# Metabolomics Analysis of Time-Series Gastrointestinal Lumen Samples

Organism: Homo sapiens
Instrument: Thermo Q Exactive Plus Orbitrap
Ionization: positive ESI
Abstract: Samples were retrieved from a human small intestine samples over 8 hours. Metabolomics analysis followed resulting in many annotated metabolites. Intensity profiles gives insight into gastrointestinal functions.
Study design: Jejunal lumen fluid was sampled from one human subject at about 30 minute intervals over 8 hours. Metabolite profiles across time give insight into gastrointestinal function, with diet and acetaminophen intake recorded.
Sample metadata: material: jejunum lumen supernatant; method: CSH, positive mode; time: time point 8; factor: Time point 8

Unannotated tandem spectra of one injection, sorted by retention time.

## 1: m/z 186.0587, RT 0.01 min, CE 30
<pre>
	93.058 <1>
	106.066 <6>
	168.048 <2>
	186.059 <100>
</pre>

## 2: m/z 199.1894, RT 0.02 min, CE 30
<pre>
	74.097 <1>
	83.086 <1>
	199.190 <100>
</pre>

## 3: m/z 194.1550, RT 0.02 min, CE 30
<pre>
	135.045 <7>
	194.155 <100>
</pre>

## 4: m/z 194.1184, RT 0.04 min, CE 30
<pre>
	98.060 <6>
	135.045 <40>
	194.120 <100>
</pre>

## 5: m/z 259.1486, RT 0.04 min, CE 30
<pre>
	80.948 <91>
	174.923 <92>
	201.049 <100>
</pre>

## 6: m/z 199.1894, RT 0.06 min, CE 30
<pre>
	74.097 <1>
	199.189 <100>
</pre>

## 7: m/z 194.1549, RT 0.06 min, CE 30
<pre>
	98.060 <1>
	135.045 <6>
	194.155 <100>
</pre>

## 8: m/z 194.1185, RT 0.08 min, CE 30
<pre>
	98.060 <6>
	135.045 <37>
	194.120 <100>
</pre>

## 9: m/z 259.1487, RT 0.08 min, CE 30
<pre>
	80.948 <95>
	120.946 <79>
	143.981 <77>
	201.049 <100>
</pre>

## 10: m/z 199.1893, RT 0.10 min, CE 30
<pre>
	74.097 <1>
	199.190 <100>
</pre>

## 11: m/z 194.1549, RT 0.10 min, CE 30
<pre>
	98.061 <1>
	135.045 <6>
	194.155 <100>
</pre>

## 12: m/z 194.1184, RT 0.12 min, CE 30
<pre>
	98.060 <6>
	135.045 <38>
	194.121 <100>
</pre>

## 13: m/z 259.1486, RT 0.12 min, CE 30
<pre>
	70.122 <76>
	88.452 <70>
	116.686 <79>
	119.596 <79>
	119.666 <71>
	127.129 <88>
	200.820 <100>
	207.374 <84>
</pre>

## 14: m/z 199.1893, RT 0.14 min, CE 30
<pre>
	74.097 <1>
	199.190 <100>
</pre>

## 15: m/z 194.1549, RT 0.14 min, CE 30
<pre>
	98.060 <1>
	135.045 <6>
	194.155 <100>
</pre>

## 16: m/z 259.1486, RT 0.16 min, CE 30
<pre>
	129.848 <64>
	135.865 <61>
	201.050 <100>
	245.837 <68>
</pre>

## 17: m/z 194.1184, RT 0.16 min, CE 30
<pre>
	98.060 <6>
	135.045 <37>
	194.120 <100>
</pre>

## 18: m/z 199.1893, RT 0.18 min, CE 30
<pre>
	74.096 <1>
	199.190 <100>
</pre>

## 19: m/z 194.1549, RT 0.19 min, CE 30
<pre>
	98.060 <1>
	135.045 <7>
	194.155 <100>
</pre>

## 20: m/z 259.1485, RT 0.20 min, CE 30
<pre>
	78.143 <100>
	117.931 <96>
</pre>

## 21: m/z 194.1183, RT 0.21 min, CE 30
<pre>
	98.060 <6>
	135.045 <36>
	194.120 <100>
</pre>

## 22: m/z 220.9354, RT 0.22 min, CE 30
<pre>
	90.977 <100>
</pre>

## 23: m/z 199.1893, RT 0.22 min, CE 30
<pre>
	74.097 <1>
	199.189 <100>
</pre>

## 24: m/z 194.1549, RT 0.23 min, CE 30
<pre>
	135.044 <6>
	194.155 <100>
</pre>

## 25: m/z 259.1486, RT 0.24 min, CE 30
<pre>
	200.936 <100>
	200.953 <83>
	224.276 <72>
</pre>

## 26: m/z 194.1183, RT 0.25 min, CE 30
<pre>
	98.060 <6>
	135.044 <42>
	194.120 <100>
</pre>

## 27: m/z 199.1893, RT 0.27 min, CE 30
<pre>
	74.097 <1>
	83.086 <1>
	199.189 <100>
</pre>

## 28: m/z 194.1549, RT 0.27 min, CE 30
<pre>
	98.060 <1>
	135.045 <6>
	194.155 <100>
</pre>

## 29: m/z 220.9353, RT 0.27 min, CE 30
<pre>
	90.977 <100>
	95.049 <2>
	142.998 <3>
</pre>

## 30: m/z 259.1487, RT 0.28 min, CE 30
<pre>
	88.022 <85>
	180.919 <89>
	217.812 <100>
</pre>

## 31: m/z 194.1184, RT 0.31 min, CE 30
<pre>
	98.060 <7>
	135.045 <39>
	194.120 <100>
</pre>

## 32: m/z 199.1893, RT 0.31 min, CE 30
<pre>
	74.097 <1>
	83.086 <1>
	199.190 <100>
</pre>

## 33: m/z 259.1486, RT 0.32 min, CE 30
<pre>
	70.404 <83>
	71.220 <78>
	84.091 <100>
	192.283 <97>
	216.420 <86>
	217.342 <96>
	224.897 <88>
</pre>

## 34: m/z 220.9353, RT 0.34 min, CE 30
<pre>
	90.977 <100>
</pre>

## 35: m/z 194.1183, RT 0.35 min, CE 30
<pre>
	98.060 <5>
	135.044 <36>
	194.120 <100>
</pre>

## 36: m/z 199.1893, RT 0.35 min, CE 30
<pre>
	74.097 <1>
	83.086 <1>
	199.189 <100>
</pre>

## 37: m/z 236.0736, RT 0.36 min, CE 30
<pre>
	95.049 <8>
	104.071 <52>
	141.001 <25>
	219.048 <100>
	236.072 <13>
</pre>

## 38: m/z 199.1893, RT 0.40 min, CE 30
<pre>
	74.097 <1>
	83.086 <1>
	109.076 <4>
	181.098 <1>
	199.189 <100>
</pre>

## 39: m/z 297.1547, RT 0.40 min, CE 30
<pre>
	83.022 <3>
	179.806 <3>
	194.116 <18>
	237.121 <49>
	297.154 <100>
</pre>

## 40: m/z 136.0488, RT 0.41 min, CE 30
<pre>
	91.055 <22>
	136.049 <100>
</pre>

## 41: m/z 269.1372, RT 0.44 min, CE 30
<pre>
	194.116 <2>
	211.109 <2>
	237.122 <1>
	269.137 <100>
</pre>

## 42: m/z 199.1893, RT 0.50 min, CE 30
<pre>
	74.097 <1>
	83.086 <1>
	97.101 <1>
	98.105 <1>
	100.076 <1>
	121.101 <1>
	139.112 <1>
	164.152 <1>
	182.163 <1>
	199.189 <100>
</pre>

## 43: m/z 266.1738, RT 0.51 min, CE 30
<pre>
	196.980 <1>
	266.174 <100>
</pre>

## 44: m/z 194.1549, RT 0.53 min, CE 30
<pre>
	135.045 <6>
	194.155 <100>
</pre>

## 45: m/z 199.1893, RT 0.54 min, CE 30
<pre>
	74.097 <1>
	100.076 <1>
	199.189 <100>
</pre>

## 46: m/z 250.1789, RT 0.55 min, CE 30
<pre>
	94.988 <1>
	250.179 <100>
</pre>

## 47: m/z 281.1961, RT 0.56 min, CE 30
<pre>
	82.945 <11>
	83.022 <10>
	197.115 <10>
	221.163 <15>
	281.196 <100>
</pre>

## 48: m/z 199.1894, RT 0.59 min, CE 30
<pre>
	74.097 <1>
	100.076 <1>
	199.189 <100>
</pre>

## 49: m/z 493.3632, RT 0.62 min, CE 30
<pre>
	250.179 <100>
	266.174 <56>
</pre>

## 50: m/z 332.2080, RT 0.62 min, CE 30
<pre>
	100.966 <81>
	239.180 <67>
	257.192 <100>
	313.663 <68>
</pre>

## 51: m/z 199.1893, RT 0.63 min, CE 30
<pre>
	74.097 <3>
	100.076 <1>
	199.189 <100>
</pre>

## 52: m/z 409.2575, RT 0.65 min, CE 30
<pre>
	269.137 <2>
	409.257 <100>
</pre>

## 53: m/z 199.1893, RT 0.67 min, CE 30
<pre>
	74.097 <1>
	199.189 <100>
</pre>

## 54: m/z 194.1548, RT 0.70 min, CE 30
<pre>
	98.060 <1>
	135.044 <6>
	194.155 <100>
</pre>

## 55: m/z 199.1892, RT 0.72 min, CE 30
<pre>
	74.096 <1>
	83.086 <1>
	199.189 <100>
</pre>

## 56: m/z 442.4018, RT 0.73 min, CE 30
<pre>
	102.128 <100>
	216.197 <2>
	341.283 <2>
</pre>

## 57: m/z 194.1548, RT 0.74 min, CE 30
<pre>
	98.060 <1>
	135.044 <6>
	194.155 <100>
</pre>

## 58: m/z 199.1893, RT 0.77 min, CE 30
<pre>
	74.097 <1>
	199.189 <100>
</pre>

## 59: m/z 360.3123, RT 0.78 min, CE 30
<pre>
	87.128 <96>
	117.320 <89>
	122.888 <96>
	135.117 <100>
	184.386 <81>
</pre>

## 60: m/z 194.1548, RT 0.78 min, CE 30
<pre>
	98.060 <1>
	135.044 <6>
	194.155 <100>
</pre>

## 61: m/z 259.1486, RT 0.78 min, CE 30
<pre>
	88.867 <97>
	90.678 <81>
	107.317 <100>
	221.989 <85>
</pre>

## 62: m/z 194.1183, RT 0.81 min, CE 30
<pre>
	98.060 <5>
	135.044 <37>
	194.120 <100>
</pre>

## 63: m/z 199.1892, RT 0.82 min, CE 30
<pre>
	74.097 <1>
	100.076 <1>
	199.189 <100>
</pre>

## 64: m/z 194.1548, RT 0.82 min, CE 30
<pre>
	135.044 <7>
	194.155 <100>
</pre>

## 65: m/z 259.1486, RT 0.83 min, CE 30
<pre>
	70.952 <79>
	71.085 <100>
	251.040 <93>
</pre>

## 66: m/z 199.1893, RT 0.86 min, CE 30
<pre>
	74.097 <1>
	100.076 <1>
	199.189 <100>
</pre>

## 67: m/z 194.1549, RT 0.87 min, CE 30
<pre>
	98.060 <1>
	135.045 <6>
	194.155 <100>
</pre>

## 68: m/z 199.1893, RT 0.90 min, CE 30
<pre>
	74.097 <1>
	199.189 <100>
</pre>

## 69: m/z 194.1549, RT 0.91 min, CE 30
<pre>
	98.061 <1>
	135.045 <6>
	194.155 <100>
</pre>

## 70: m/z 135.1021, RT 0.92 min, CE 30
<pre>
	135.056 <100>
</pre>

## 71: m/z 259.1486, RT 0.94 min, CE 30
<pre>
	180.378 <82>
	183.140 <100>
	224.956 <76>
</pre>

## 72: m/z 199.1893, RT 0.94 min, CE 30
<pre>
	74.097 <1>
	100.076 <1>
	199.189 <100>
</pre>

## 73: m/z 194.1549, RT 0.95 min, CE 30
<pre>
	135.045 <6>
	194.155 <100>
</pre>

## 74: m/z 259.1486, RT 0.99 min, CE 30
<pre>
	95.250 <61>
	111.480 <66>
	134.662 <64>
	166.060 <74>
	202.543 <100>
	211.294 <72>
	237.523 <96>
</pre>

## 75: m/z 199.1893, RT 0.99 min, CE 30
<pre>
	74.097 <1>
	199.189 <100>
</pre>

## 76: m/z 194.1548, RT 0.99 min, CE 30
<pre>
	98.060 <1>
	135.045 <6>
	194.155 <100>
</pre>

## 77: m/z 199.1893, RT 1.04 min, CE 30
<pre>
	74.097 <1>
	199.189 <100>
</pre>

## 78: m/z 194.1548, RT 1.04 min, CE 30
<pre>
	98.060 <1>
	135.045 <6>
	194.155 <100>
</pre>

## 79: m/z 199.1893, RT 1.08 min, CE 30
<pre>
	74.097 <1>
	199.189 <100>
</pre>

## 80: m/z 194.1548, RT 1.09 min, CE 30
<pre>
	98.060 <1>
	135.045 <6>
	194.155 <100>
</pre>

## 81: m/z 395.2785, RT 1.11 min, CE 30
<pre>
	199.243 <1>
	395.278 <100>
</pre>

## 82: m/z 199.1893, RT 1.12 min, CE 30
<pre>
	74.097 <1>
	83.086 <1>
	199.189 <100>
</pre>

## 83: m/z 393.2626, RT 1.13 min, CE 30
<pre>
	393.262 <100>
</pre>

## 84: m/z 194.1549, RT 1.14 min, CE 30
<pre>
	98.060 <1>
	135.045 <6>
	194.155 <100>
</pre>

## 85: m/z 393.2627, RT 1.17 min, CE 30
<pre>
	393.263 <100>
	393.383 <1>
</pre>

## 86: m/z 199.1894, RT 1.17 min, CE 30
<pre>
	74.097 <1>
	199.189 <100>
</pre>

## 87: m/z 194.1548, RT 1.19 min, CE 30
<pre>
	98.060 <1>
	135.044 <6>
	194.155 <100>
</pre>

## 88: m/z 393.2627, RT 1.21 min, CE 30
<pre>
	393.263 <100>
</pre>

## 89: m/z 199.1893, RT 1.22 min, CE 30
<pre>
	74.097 <1>
	100.076 <1>
	199.189 <100>
</pre>

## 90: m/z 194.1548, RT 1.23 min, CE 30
<pre>
	98.060 <1>
	135.045 <5>
	194.155 <100>
</pre>

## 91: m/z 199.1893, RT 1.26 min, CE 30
<pre>
	74.097 <1>
	199.189 <100>
</pre>

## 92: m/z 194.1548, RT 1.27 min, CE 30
<pre>
	98.060 <1>
	135.045 <5>
	194.155 <100>
</pre>

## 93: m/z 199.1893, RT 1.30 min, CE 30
<pre>
	74.097 <1>
	196.950 <1>
	196.972 <1>
	199.189 <100>
</pre>

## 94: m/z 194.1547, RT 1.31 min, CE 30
<pre>
	98.060 <1>
	135.045 <7>
	194.155 <100>
</pre>

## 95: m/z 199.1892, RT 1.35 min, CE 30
<pre>
	74.097 <1>
	83.086 <1>
	100.076 <1>
	199.189 <100>
</pre>

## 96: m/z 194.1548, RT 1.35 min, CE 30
<pre>
	98.061 <1>
	135.044 <7>
	194.155 <100>
</pre>

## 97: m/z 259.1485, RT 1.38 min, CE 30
<pre>
	128.736 <83>
	144.794 <100>
</pre>

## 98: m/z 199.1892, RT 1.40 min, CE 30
<pre>
	74.097 <1>
	199.189 <100>
</pre>

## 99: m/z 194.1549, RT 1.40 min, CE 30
<pre>
	98.060 <1>
	135.044 <6>
	194.155 <100>
</pre>

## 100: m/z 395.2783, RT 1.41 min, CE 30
<pre>
	170.845 <1>
	336.135 <1>
	395.278 <100>
</pre>
